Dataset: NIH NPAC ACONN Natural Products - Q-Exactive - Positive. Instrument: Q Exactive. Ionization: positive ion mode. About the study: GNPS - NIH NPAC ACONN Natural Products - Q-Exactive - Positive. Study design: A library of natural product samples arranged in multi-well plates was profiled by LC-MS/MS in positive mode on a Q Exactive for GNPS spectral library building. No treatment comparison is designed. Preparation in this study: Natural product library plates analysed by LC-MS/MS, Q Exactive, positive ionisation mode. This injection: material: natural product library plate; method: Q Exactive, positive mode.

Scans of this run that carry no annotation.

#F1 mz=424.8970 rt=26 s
- strong [50-100%]: 90.977 220.935
- medium [15-50%]: 288.923
- weak [0-15%]: 382.976

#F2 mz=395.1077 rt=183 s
- strong [50-100%]: 62.982
- medium [15-50%]: 353.098 395.109
- weak [0-15%]: 313.105

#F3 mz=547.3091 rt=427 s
- strong [50-100%]: 343.173 547.308
- medium [15-50%]: 227.125
- weak [0-15%]: 253.101 307.954

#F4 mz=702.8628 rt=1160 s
- strong [50-100%]: 226.951
- medium [15-50%]: 90.977 158.964 362.925
- weak [0-15%]: 91.865 133.144 190.864 294.939 308.914 309.733 444.427 701.199

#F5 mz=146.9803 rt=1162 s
- strong [50-100%]: 123.964 124.015
- weak [0-15%]: 64.928 78.997 97.008 105.954 122.019 142.025 146.980

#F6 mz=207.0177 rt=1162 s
- strong [50-100%]: 115.964
- medium [15-50%]: 133.975
- weak [0-15%]: 84.960 102.956 116.972 138.980 142.975 156.991 165.113 165.991 184.002
